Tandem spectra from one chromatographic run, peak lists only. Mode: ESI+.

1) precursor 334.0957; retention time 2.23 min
strong (>30%): 149.059
medium (5-30%): 105.032 150.062

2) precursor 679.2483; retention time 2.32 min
strong (>30%): 337.102 365.136
medium (5-30%): 338.105 366.138

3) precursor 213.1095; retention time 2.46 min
strong (>30%): 105.033 149.059
medium (5-30%): 77.040 95.049 106.036 107.043 122.037 135.080 167.069

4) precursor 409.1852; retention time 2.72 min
strong (>30%): 391.190 409.186
medium (5-30%): 392.196 407.186
weak (<5%): 149.059 215.023 393.206

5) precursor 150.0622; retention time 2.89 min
strong (>30%): 105.034
medium (5-30%): 77.040 78.043 95.050 106.039

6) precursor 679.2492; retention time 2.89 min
strong (>30%): 337.103 365.134
medium (5-30%): 338.108 366.137

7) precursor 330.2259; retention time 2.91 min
strong (>30%): 149.058
medium (5-30%): 105.033 116.106 150.061
weak (<5%): 123.116

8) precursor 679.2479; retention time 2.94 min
strong (>30%): 337.102 365.135
medium (5-30%): 338.107 366.136
weak (<5%): 367.141

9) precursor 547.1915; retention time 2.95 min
strong (>30%): 337.103
medium (5-30%): 233.078 338.107

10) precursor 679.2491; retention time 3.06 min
strong (>30%): 337.103 365.134
medium (5-30%): 338.105 366.141

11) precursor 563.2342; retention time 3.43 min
strong (>30%): 301.094 319.104
medium (5-30%): 245.066 247.092 263.078 320.107 563.233
weak (<5%): 302.099 337.101

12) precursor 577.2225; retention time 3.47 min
strong (>30%): 267.154 337.103 365.134 577.222
medium (5-30%): 261.110 263.124 265.139 338.106
weak (<5%): 233.080 261.039 307.150 308.152 319.100 335.145 337.047 366.141

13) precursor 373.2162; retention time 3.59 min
strong (>30%): 109.100 135.116 137.095 175.147 193.157 211.168
medium (5-30%): 89.061 95.085 107.088 109.065 119.084 121.099 123.080 123.115 125.094 133.100 136.119 149.057 149.133 151.112 151.147 152.151 153.125 165.159 171.102 177.113 189.113 194.160

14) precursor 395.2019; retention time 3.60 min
strong (>30%): 395.202
medium (5-30%): 211.092 245.067 263.079 393.184
weak (<5%): 227.063 393.141

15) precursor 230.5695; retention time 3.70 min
strong (>30%): 105.033 149.058 179.000 197.010 215.020
medium (5-30%): 77.040 95.049 106.037 150.062 160.989 198.013 216.024

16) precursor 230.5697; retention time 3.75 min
strong (>30%): 105.033 149.058 179.000 197.010 215.020
medium (5-30%): 95.049 106.037 150.061 160.989 216.023
weak (<5%): 77.039 163.024 198.012

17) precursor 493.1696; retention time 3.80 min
strong (>30%): 267.052 285.062 301.093 319.104
medium (5-30%): 178.999 197.011 215.022 257.104 281.135 283.083 283.150 302.098 303.028 305.025 320.108
weak (<5%): 273.103 281.169

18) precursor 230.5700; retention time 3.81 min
strong (>30%): 105.033 149.058 197.010 215.021
medium (5-30%): 77.039 95.049 106.036 150.062 160.990 179.000
weak (<5%): 163.025 216.025

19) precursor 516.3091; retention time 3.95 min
strong (>30%): 89.059 133.086 305.133
medium (5-30%): 87.047 90.062 102.067 111.073 117.090 124.081 131.069 134.086 135.115 144.078 149.133 166.090 177.109 193.160 211.167 221.134 233.077 251.073 291.080 306.134 307.113 307.145 513.267 513.772 514.270

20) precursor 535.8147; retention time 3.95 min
strong (>30%): 89.061 133.085 144.076 177.110
medium (5-30%): 102.069 124.081 131.070 146.094 155.095 166.088 175.091 188.100 210.116 221.136 233.072 251.077 265.101 265.160 277.103 285.063 323.142 325.120 337.099 533.272

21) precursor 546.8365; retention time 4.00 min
strong (>30%): 337.102
medium (5-30%): 133.084 233.077 338.105

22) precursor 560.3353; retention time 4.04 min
strong (>30%): 89.059 124.080 133.084 177.109 337.100 349.198 557.299
medium (5-30%): 102.068 144.076 155.096 164.104 166.089 233.069 249.144 262.121 277.091 335.181 338.109 347.180 349.162 351.216 365.139 371.084 557.803 558.303

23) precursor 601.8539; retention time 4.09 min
strong (>30%): 89.060 133.085 177.111
medium (5-30%): 80.060 102.068 124.079 131.071 144.076 146.093 149.058 155.098 166.089 168.106 178.115 188.100 197.021 199.121 221.133 249.038 261.108 285.055 291.125 337.103 365.089 365.131 407.049 408.059 409.055

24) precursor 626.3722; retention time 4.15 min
strong (>30%): 623.027
medium (5-30%): 133.084 541.006 624.030
weak (<5%): 622.026

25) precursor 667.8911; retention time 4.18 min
strong (>30%): 89.059 133.086 144.076 177.111 622.026
medium (5-30%): 111.069 124.079 134.083 146.095 155.097 166.088 188.101 199.131 221.137 337.104 351.176 351.209 353.204 365.133 395.155 623.023

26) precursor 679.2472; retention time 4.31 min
strong (>30%): 337.103 365.132
medium (5-30%): 338.104 366.136
weak (<5%): 367.137

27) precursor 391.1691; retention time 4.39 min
strong (>30%): 391.171
medium (5-30%): 131.086 135.078 149.096 157.084 175.093 231.124 245.139 389.187
weak (<5%): 125.096 149.068 161.094 197.011 215.019 217.118 373.219 389.147

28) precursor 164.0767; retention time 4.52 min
strong (>30%): 105.034
medium (5-30%): 77.039 95.049 106.038

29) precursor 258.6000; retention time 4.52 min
strong (>30%): 105.033 163.074 197.010 215.020
medium (5-30%): 106.036 160.989 164.077 179.000

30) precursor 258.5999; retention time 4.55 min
strong (>30%): 105.033 163.074 215.020
medium (5-30%): 95.049 106.036 160.989 164.078 179.000 197.009

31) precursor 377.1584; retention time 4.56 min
strong (>30%): 215.020 258.099
medium (5-30%): 105.032 149.057 160.992 179.001 191.058 197.011 197.083 209.066 295.082 313.093
weak (<5%): 255.051 259.099 314.100

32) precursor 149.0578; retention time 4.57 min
strong (>30%): 95.049 105.035
medium (5-30%): 77.040 106.035 149.057
weak (<5%): 105.003

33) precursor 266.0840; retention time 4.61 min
strong (>30%): 150.982 168.994
medium (5-30%): 105.033 146.972 151.985 169.997 172.987 187.002 191.015 194.022 194.973 209.024 212.982 230.986 252.989 253.013
weak (<5%): 148.988 166.995

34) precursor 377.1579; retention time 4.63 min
strong (>30%): 197.009 215.020 258.098 295.083
medium (5-30%): 105.033 145.068 160.989 179.000 191.058 197.081 206.085 209.066 277.073 296.085 313.092
weak (<5%): 173.047 216.024 255.051 259.101

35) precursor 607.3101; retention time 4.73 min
strong (>30%): 366.137 369.192 387.202
medium (5-30%): 229.073 247.082 261.106 262.109 287.111 296.098 351.177 365.130 367.138 367.200 369.094 370.194 388.204 605.298 607.307
weak (<5%): 133.083 337.101 371.204 385.181 389.208

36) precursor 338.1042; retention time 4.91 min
strong (>30%): 105.032 215.023 338.104
medium (5-30%): 197.008 209.108 336.179

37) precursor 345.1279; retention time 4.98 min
strong (>30%): 105.033 163.073
medium (5-30%): 81.070 106.035 109.101 135.041 139.110 149.055 155.105 156.076 164.078 179.069 193.115 197.012 345.130
weak (<5%): 110.103 125.098 131.086 293.205

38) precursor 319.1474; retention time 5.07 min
strong (>30%): 319.148
medium (5-30%): 105.032 149.055 150.059 197.110
weak (<5%): 105.068 151.066

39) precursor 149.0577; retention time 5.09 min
strong (>30%): 95.048 105.034
medium (5-30%): 77.038 106.036 149.057

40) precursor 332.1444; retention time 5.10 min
strong (>30%): 149.058 165.053
medium (5-30%): 105.033 121.027 150.061
weak (<5%): 166.057

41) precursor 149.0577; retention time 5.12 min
strong (>30%): 105.034
medium (5-30%): 77.038 95.049 106.037 149.058

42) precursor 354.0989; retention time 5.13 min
strong (>30%): 215.020 354.101
medium (5-30%): 111.077 135.043 149.056 197.007 267.110 351.209

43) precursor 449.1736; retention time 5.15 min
strong (>30%): 149.058 449.173
medium (5-30%): 105.032 149.021 150.064 229.066 327.136 333.090 337.021 393.082 447.232
weak (<5%): 163.071 189.112 193.086 215.019 227.126 230.067 241.138 447.272

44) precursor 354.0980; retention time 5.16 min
strong (>30%): 149.057 197.005 215.022 267.120

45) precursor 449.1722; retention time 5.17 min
strong (>30%): 149.057 393.081 449.173
medium (5-30%): 83.049 105.032 149.021 215.019 229.066 327.139 337.020 338.021 394.088 447.233
weak (<5%): 150.060 151.014 163.076 175.011 197.013 227.125 233.074 241.138 245.136 259.152 285.064 333.087 447.164

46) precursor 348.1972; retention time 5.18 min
strong (>30%): 113.058 121.027 149.057 165.051
medium (5-30%): 105.033 114.062 122.030 150.067 166.056

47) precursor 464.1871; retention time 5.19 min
strong (>30%): 149.022 149.058
medium (5-30%): 105.034 150.059 151.061 193.045 193.083 227.124 233.079 277.066 393.077 461.204 464.187

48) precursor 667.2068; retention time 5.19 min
strong (>30%): 337.101 353.095
medium (5-30%): 338.106 351.211 354.099 609.243 622.024
weak (<5%): 355.100

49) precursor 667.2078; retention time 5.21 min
strong (>30%): 337.101 353.095
medium (5-30%): 338.103 354.099
weak (<5%): 339.107 609.247 622.024

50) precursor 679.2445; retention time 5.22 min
strong (>30%): 353.095
medium (5-30%): 337.101 354.099 365.133 366.135

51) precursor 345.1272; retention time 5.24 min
strong (>30%): 105.033 149.058 163.073 165.052
medium (5-30%): 106.035 109.100 113.058 121.027 123.080 135.042 137.022 141.016 164.077 165.023 166.054 181.049 209.059 210.057 215.015 240.230 241.226
weak (<5%): 107.081 163.109

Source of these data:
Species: Homo sapiens
MS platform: maXis
Study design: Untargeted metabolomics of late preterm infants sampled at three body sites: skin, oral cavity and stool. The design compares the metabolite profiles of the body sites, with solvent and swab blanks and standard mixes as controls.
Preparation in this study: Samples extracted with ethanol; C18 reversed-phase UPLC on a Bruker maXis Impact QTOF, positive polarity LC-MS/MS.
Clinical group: healthy late preterm infant
Method: C18 RP-UPLC maXis Impact positive mode
Material: skin swab
